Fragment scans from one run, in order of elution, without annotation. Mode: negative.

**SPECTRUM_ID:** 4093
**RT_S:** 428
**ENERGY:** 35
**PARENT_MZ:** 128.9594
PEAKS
60.1630 | 100
71.4365 | 91
86.7730 | 92
89.9375 | 95

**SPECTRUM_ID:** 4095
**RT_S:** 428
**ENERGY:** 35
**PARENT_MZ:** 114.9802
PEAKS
59.0134 | 100
71.0654 | 68
72.0066 | 77

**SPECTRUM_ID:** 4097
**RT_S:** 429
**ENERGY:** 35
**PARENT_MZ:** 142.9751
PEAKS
59.0135 | 100

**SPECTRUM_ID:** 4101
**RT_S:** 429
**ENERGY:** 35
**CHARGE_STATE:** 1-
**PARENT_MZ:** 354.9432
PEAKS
59.0135 | 100
114.9799 | 6
156.9904 | 31
158.9884 | 6

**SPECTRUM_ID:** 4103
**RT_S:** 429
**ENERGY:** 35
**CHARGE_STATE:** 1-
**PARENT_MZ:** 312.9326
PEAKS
57.8995 | 3
59.0135 | 100
111.9910 | 3
156.9905 | 7
158.9887 | 4
253.2171 | 9

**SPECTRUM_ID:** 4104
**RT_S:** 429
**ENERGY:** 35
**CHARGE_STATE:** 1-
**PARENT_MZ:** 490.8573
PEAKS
59.0135 | 100
141.0162 | 4
156.9904 | 80
172.8094 | 3
208.7539 | 3
294.9025 | 45
342.8475 | 3
410.0746 | 3
434.4955 | 3
454.1797 | 3

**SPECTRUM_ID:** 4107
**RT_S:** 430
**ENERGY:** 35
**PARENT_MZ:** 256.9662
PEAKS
59.0135 | 100
61.0177 | 3
156.9905 | 3
158.9885 | 2

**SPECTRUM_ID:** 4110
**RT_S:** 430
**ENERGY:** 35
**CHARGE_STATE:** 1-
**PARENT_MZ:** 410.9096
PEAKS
59.0135 | 100
60.9647 | 4
153.0777 | 4
156.9905 | 42
158.9886 | 13
178.8408 | 5
198.9278 | 5
218.7899 | 5
269.0264 | 4
285.2341 | 4

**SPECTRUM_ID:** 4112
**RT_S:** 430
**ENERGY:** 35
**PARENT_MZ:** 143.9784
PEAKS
59.0135 | 100
60.0168 | 24

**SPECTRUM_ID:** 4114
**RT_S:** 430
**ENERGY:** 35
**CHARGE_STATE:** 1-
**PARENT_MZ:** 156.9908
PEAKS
59.0135 | 100

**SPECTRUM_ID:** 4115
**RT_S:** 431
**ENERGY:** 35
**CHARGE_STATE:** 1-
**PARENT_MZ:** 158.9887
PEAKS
59.0135 | 100
60.0168 | 3
61.0178 | 5

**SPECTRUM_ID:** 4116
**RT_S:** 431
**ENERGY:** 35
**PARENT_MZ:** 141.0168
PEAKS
59.0135 | 100

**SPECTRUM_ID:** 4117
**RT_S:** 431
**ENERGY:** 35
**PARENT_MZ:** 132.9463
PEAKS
55.3169 | 8
59.0135 | 100
71.5406 | 8
111.7665 | 8

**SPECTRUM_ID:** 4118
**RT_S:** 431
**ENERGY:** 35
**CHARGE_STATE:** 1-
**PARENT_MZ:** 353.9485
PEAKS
59.0135 | 100
60.0168 | 9
114.9799 | 3
156.9904 | 30
157.9938 | 6
158.9884 | 4

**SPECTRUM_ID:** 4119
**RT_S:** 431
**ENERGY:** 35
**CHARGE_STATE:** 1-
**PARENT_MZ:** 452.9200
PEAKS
59.0135 | 93
114.9799 | 4
156.9904 | 100
157.9937 | 3
158.9884 | 7

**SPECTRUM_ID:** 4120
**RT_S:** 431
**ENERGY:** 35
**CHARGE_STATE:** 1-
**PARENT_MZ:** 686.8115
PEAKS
59.0135 | 53
117.9827 | 3
156.9904 | 78
158.8885 | 3
159.8671 | 3
250.7950 | 3
294.9027 | 45
356.6810 | 3
392.8795 | 100
490.8570 | 9

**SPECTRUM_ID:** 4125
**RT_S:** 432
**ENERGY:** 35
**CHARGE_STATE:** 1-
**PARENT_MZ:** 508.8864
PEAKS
54.0169 | 10
59.0135 | 84
69.9602 | 9
156.9902 | 100
158.9881 | 20
303.3238 | 10
334.9922 | 10

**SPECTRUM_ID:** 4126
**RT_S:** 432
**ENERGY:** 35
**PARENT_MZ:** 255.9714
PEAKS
59.0135 | 100
60.0168 | 25
156.9903 | 3
157.9938 | 2

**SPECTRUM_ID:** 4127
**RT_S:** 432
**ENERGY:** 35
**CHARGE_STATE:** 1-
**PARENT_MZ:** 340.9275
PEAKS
59.0135 | 100
100.9640 | 7
114.9799 | 4
142.9748 | 42
144.9728 | 7
156.9904 | 20
281.2477 | 3

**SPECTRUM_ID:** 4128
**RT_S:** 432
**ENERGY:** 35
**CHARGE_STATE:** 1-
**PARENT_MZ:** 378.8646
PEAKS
59.0135 | 100
87.8613 | 13
114.0044 | 14
127.0007 | 15
142.9747 | 50
156.9903 | 27
189.0259 | 14
317.0975 | 16
317.2564 | 13
375.7336 | 13

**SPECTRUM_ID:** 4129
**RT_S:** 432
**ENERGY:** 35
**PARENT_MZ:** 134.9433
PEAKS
55.4574 | 19
59.0135 | 100
109.3752 | 23

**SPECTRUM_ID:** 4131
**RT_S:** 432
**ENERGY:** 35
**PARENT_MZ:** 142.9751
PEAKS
59.0135 | 100

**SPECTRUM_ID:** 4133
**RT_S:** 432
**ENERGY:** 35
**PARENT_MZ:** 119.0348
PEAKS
59.0135 | 100

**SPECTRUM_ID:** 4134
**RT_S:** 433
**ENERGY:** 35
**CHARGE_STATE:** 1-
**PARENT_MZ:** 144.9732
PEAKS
59.0135 | 100
60.0167 | 4
61.0176 | 6
65.3467 | 2
96.3605 | 2
129.2742 | 2
134.2519 | 2
141.6850 | 2

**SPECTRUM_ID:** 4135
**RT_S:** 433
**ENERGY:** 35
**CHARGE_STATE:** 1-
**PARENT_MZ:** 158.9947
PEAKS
59.0135 | 100
60.0169 | 2
61.0178 | 5

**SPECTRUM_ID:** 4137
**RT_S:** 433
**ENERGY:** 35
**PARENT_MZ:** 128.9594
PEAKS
57.0340 | 100
59.0134 | 81
60.9631 | 62
79.9418 | 69
103.1354 | 76
126.8552 | 74

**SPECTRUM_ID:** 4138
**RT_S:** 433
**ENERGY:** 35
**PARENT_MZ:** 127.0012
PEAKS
53.3497 | 7
55.6014 | 7
57.8371 | 7
59.0135 | 100
66.2362 | 7
72.7811 | 9
72.9426 | 7
74.5169 | 7
76.5085 | 8
109.3441 | 7

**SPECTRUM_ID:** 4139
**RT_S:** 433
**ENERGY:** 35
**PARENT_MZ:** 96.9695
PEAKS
51.7777 | 2
63.6493 | 2
67.5955 | 2
71.2103 | 2
75.1676 | 2
78.9587 | 100
81.6204 | 2
85.8469 | 2
88.2487 | 2
96.9689 | 4

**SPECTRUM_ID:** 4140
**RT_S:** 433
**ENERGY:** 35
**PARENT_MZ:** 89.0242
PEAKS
66.0900 | 38
68.0764 | 41
78.0619 | 47
89.0240 | 100

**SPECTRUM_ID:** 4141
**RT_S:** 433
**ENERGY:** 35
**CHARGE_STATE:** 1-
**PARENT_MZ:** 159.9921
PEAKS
58.0257 | 2
59.0135 | 100
60.0169 | 32
61.0175 | 6
61.9880 | 14

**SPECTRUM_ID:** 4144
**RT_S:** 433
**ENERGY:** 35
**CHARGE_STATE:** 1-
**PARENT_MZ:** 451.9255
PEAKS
56.0285 | 3
59.0135 | 92
156.9904 | 100
250.9261 | 4

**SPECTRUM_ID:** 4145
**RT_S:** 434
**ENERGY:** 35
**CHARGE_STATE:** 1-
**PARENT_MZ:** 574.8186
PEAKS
59.0134 | 100
101.1034 | 22
102.0579 | 27
106.8965 | 27
141.0165 | 56
142.9746 | 47
156.9903 | 73
164.1677 | 25
278.9281 | 27
310.7798 | 25

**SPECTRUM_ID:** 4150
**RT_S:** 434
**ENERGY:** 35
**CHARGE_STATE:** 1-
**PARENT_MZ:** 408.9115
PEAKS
51.9932 | 14
59.0135 | 100
60.0782 | 13
156.9904 | 78
202.1237 | 14
224.9171 | 18
235.2471 | 17
293.1706 | 16
333.0611 | 16

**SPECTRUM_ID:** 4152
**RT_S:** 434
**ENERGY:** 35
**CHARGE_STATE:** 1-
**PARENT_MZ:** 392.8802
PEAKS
59.0135 | 100
141.0165 | 26
156.9905 | 37
209.1805 | 5
248.8576 | 5
260.9532 | 5

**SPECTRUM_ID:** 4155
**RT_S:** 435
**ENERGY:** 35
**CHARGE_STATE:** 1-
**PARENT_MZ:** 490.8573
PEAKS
56.9802 | 19
57.9422 | 15
59.0135 | 100
63.9831 | 15
141.0163 | 48
156.9901 | 75
199.0360 | 21
288.9702 | 18
294.9017 | 19
478.9190 | 20

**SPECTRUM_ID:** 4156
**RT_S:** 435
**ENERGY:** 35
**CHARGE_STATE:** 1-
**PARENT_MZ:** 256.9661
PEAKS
59.0135 | 100
61.0177 | 3
156.9902 | 4

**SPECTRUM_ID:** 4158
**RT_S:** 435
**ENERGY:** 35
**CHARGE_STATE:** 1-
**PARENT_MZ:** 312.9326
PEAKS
59.0133 | 100
59.9675 | 37
91.0744 | 35
92.9276 | 40
116.9719 | 52
157.0315 | 39
253.2171 | 70

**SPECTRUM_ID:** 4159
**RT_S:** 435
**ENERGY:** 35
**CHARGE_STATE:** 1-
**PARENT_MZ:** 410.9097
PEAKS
59.0133 | 100
69.9328 | 63
74.9767 | 47
78.0596 | 52
82.8992 | 52

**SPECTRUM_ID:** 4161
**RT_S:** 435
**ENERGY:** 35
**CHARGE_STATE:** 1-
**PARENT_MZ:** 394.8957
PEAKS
55.9208 | 21
56.0166 | 19
59.0135 | 100
159.8764 | 24

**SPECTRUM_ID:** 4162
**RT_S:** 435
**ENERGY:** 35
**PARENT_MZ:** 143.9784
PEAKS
50.0495 | 4
59.0135 | 100
60.0168 | 22
61.0176 | 13
61.9880 | 18
75.8778 | 3
84.9621 | 3
88.9812 | 3
123.9528 | 3

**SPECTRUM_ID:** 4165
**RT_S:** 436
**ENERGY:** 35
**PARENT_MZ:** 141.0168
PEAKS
59.0135 | 100

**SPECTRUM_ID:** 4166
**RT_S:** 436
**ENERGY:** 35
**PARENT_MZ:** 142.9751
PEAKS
59.0135 | 100
60.0169 | 15
61.0178 | 10
99.0060 | 4

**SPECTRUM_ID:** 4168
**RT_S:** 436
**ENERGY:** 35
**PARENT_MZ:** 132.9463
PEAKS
59.0134 | 100
71.0133 | 85
106.1045 | 37
115.0031 | 70

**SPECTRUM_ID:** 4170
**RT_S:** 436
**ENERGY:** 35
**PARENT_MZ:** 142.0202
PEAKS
59.0135 | 100
60.0169 | 22

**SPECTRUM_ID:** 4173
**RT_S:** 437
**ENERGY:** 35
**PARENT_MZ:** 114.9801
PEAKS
59.0135 | 100
71.0498 | 84
97.9868 | 58
111.0440 | 62

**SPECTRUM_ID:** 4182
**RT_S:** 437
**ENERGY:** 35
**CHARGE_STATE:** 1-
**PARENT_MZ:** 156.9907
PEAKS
59.0135 | 100

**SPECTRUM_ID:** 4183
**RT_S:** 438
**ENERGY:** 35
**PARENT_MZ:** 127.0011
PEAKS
59.0135 | 100

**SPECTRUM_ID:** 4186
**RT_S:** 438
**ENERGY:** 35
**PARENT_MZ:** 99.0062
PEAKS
56.1193 | 2
59.0135 | 100

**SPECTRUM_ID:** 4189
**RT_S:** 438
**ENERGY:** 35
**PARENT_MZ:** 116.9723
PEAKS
56.8896 | 7
59.0135 | 100
75.0085 | 7
99.9254 | 11

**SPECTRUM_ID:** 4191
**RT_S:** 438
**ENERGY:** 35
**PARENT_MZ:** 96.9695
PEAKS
55.4479 | 4
56.6172 | 4
63.2660 | 4
63.8600 | 4
72.7759 | 4
78.9587 | 100

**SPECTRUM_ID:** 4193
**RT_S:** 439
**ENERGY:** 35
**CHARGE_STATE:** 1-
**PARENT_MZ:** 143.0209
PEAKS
59.0135 | 100
60.0168 | 15
60.9928 | 3
61.0178 | 32
99.0060 | 7

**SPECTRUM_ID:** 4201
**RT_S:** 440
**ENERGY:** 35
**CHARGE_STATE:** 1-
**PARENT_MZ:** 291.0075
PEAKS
59.0135 | 100
127.0008 | 73
141.0165 | 37

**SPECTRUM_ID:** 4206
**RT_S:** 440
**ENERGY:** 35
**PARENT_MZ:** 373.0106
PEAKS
59.0135 | 63
127.0009 | 100
141.0165 | 72
209.0040 | 4
223.0195 | 2

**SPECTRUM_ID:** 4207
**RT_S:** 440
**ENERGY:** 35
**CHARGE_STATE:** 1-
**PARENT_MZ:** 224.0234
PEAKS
59.0135 | 100
60.0168 | 35
141.0164 | 10
142.0198 | 12

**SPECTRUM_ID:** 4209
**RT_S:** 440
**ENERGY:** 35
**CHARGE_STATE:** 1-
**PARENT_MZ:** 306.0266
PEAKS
59.0135 | 100
60.0168 | 21
141.0165 | 48
142.0198 | 28

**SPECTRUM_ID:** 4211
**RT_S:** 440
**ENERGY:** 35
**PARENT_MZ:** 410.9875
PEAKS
59.0135 | 38
141.0165 | 61
164.9778 | 4
182.9883 | 3
246.9808 | 100
328.9837 | 16

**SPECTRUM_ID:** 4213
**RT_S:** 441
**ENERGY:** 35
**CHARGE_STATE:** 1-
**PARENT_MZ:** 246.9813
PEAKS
59.0135 | 100
96.9691 | 6
122.0364 | 2
141.0164 | 36
194.0925 | 3
234.8394 | 3

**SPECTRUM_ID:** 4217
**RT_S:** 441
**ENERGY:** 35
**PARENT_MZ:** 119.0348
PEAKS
59.0135 | 100

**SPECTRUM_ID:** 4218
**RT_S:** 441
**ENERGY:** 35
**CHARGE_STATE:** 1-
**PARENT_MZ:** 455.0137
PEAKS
59.0135 | 49
127.0009 | 97
141.0165 | 100
209.0040 | 14
223.0195 | 7
291.0069 | 6

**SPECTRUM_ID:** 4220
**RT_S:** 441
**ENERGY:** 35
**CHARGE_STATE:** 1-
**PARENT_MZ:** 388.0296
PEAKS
59.0135 | 74
60.0169 | 11
127.0009 | 2
141.0165 | 100
142.0198 | 36
143.0207 | 3
223.0195 | 3

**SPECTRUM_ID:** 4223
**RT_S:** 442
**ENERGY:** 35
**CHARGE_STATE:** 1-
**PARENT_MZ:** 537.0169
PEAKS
59.0135 | 28
127.0009 | 75
141.0165 | 100
209.0039 | 15
223.0196 | 13
291.0070 | 20
305.0227 | 10
373.0101 | 3

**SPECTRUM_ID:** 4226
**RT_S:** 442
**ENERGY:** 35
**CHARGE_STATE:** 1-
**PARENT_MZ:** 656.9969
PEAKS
59.0135 | 19
141.0165 | 55
164.9776 | 3
246.9808 | 100
270.9421 | 6
328.9837 | 69
352.9449 | 6
410.9867 | 52
434.9477 | 4
492.9891 | 3

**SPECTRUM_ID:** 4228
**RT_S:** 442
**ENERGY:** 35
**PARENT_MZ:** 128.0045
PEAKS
59.0135 | 100
60.0168 | 20

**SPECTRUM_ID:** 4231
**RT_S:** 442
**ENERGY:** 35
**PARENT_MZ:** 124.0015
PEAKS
59.0135 | 100
60.6070 | 10
63.5377 | 11
87.2614 | 11
93.0192 | 10
94.7486 | 11
102.8448 | 10

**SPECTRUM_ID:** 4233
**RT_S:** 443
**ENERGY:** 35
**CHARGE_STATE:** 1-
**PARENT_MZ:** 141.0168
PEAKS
59.0135 | 100

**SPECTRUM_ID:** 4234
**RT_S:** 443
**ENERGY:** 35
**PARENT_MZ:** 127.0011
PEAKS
59.0135 | 100

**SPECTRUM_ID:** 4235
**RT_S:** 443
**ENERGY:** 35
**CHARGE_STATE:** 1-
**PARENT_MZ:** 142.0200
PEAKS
59.0135 | 100
60.0168 | 21

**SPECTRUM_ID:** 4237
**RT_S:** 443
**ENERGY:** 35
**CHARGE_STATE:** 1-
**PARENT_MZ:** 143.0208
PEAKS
59.0135 | 100
60.0168 | 22
60.9927 | 2
61.0177 | 43
99.0059 | 6

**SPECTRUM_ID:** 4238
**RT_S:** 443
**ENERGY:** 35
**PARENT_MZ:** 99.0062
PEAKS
59.0135 | 100

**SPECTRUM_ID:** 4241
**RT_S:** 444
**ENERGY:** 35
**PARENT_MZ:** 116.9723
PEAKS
59.0135 | 100
62.0738 | 6
65.9398 | 7
81.8883 | 6
84.0759 | 6
91.0462 | 6
103.1152 | 7

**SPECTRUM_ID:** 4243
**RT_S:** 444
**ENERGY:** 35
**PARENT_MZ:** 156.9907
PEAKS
59.0135 | 100

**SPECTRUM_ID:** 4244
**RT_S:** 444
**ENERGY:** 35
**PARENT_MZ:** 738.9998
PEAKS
59.0135 | 15
141.0165 | 42
246.9808 | 100
270.9423 | 4
328.9838 | 68
352.9449 | 5
410.9868 | 67
434.9481 | 4
492.9898 | 12
574.9929 | 3

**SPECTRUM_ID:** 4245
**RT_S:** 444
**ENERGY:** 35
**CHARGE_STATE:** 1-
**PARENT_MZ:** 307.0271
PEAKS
59.0135 | 100
60.0169 | 11
61.0177 | 23
127.0008 | 8
141.0164 | 47
142.0198 | 10
143.0206 | 25
143.1072 | 2

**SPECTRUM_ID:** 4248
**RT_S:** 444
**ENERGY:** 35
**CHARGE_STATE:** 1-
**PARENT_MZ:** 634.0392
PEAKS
59.0135 | 26
141.0165 | 100
142.0198 | 22
223.0195 | 14
224.0229 | 6
246.9808 | 8
305.0226 | 19
306.0260 | 13
328.9837 | 6
388.0291 | 5

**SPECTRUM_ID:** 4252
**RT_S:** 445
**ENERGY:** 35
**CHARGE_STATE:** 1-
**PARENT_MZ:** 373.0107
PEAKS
59.0135 | 63
127.0009 | 100
141.0165 | 74
209.0040 | 5

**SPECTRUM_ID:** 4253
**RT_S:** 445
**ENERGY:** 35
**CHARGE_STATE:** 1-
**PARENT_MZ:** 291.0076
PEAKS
59.0135 | 100
127.0009 | 78
141.0165 | 37

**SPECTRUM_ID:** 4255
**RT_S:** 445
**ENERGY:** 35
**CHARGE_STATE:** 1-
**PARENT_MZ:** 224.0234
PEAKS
59.0135 | 100
60.0169 | 34
141.0165 | 11
142.0198 | 13

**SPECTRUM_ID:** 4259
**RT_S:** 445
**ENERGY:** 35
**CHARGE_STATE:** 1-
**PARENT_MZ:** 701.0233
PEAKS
59.0135 | 24
127.0008 | 54
141.0165 | 100
209.0040 | 14
223.0197 | 16
291.0069 | 29
305.0227 | 26
373.0100 | 17
387.0254 | 11
455.0128 | 3

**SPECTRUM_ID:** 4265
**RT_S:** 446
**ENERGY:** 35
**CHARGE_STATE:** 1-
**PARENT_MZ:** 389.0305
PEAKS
59.0135 | 78
60.0169 | 6
61.0178 | 8
99.0058 | 2
127.0009 | 20
141.0165 | 100
142.0198 | 16
143.0207 | 24
223.0201 | 3

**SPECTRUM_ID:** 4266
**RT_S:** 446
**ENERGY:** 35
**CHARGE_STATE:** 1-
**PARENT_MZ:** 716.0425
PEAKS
59.0135 | 23
141.0165 | 100
142.0198 | 20
223.0196 | 19
224.0229 | 6
246.9811 | 5
305.0226 | 27
306.0261 | 14
387.0256 | 12
388.0288 | 9

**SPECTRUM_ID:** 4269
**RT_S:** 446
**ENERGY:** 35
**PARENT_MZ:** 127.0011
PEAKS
59.0135 | 100

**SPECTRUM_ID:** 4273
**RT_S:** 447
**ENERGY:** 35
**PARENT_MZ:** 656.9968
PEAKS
59.0135 | 16
141.0165 | 45
164.9777 | 3
246.9808 | 100
270.9423 | 4
328.9837 | 64
352.9448 | 4
410.9867 | 54
434.9472 | 3
492.9897 | 3

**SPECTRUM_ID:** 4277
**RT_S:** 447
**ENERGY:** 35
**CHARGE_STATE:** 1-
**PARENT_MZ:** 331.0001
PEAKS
59.0135 | 66
84.9902 | 6
94.0869 | 2
99.0058 | 7
127.0008 | 100
141.0164 | 49
148.8732 | 2
166.9831 | 3

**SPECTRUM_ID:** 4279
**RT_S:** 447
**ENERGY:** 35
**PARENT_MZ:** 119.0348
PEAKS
59.0135 | 100

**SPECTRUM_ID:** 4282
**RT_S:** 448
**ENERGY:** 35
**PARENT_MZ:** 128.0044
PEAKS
59.0135 | 100
60.0168 | 18

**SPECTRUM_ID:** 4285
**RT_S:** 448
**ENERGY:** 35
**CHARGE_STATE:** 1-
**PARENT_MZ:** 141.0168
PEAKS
59.0135 | 100

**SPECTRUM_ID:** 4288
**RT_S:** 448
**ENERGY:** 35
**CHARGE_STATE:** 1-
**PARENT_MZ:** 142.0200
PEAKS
59.0135 | 100
60.0168 | 23

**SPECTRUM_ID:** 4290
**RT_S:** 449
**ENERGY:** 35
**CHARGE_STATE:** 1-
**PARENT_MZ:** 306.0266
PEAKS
59.0135 | 100
60.0168 | 22
127.0008 | 4
141.0165 | 53
142.0198 | 27

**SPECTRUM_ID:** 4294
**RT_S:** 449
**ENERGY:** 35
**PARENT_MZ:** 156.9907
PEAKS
59.0135 | 100

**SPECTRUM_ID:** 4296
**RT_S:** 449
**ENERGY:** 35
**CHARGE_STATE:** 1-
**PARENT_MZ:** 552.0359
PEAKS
59.0135 | 34
127.0007 | 8
141.0165 | 100
142.0198 | 14
222.9366 | 6
223.0199 | 11
246.9812 | 23
305.0219 | 13
306.0261 | 8
328.9842 | 24

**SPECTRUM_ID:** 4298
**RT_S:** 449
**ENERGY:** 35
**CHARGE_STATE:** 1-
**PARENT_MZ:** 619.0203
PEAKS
55.0461 | 12
59.0134 | 64
83.0173 | 12
102.9426 | 13
126.9425 | 13
127.0007 | 60
141.0166 | 100
291.0066 | 26
460.5148 | 13
502.1153 | 13

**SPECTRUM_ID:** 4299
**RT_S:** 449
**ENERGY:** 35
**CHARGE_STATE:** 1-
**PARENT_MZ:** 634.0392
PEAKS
59.0134 | 36
141.0164 | 100
222.9362 | 17
223.0193 | 11
246.9805 | 35
295.0739 | 12
309.7028 | 12
319.2682 | 11
328.9832 | 21
454.5058 | 11

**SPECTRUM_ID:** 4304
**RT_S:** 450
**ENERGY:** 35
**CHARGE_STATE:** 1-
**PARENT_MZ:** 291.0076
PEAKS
59.0135 | 100
87.0996 | 3
104.8580 | 3
108.0009 | 3
127.0008 | 74
141.0164 | 37
225.0835 | 3

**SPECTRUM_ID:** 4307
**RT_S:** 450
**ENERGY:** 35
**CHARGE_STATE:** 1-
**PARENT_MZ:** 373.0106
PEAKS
59.0135 | 73
66.0904 | 9
127.0008 | 100
132.9353 | 8
137.1380 | 9
141.0164 | 63
182.8573 | 8
320.6651 | 9

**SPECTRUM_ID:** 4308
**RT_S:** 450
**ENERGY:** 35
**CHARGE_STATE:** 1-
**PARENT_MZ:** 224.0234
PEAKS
59.0135 | 100
60.0168 | 36
141.0163 | 9
142.0198 | 14

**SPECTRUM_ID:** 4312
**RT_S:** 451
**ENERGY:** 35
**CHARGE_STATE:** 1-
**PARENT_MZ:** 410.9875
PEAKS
59.0135 | 61
60.0016 | 9
65.9398 | 8
141.0164 | 73
164.9777 | 9
246.9805 | 100
270.1333 | 9
325.3695 | 9
328.9824 | 10
365.8359 | 9

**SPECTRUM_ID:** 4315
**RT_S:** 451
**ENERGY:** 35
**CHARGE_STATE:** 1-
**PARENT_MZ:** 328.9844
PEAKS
59.0135 | 100
85.0633 | 11
141.0166 | 59
167.0903 | 10
169.9922 | 10
223.8323 | 10
246.9810 | 56

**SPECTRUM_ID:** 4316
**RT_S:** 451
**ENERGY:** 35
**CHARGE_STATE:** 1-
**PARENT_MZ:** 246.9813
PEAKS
59.0135 | 100
118.1197 | 5
141.0162 | 24
159.0522 | 5
159.0599 | 6
232.0958 | 5

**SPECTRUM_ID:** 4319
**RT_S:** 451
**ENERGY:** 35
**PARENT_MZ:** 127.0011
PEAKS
59.0135 | 100

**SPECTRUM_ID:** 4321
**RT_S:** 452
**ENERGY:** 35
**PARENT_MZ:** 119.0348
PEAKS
59.0135 | 100

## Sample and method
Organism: Vibrio cholerae
Acquired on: Thermo Fusion Orbitrap
Sample: method: hilic neg; strain: N16961 background; genotype: wild type; material: bacterial cells; sample source: Bacterial origin
Data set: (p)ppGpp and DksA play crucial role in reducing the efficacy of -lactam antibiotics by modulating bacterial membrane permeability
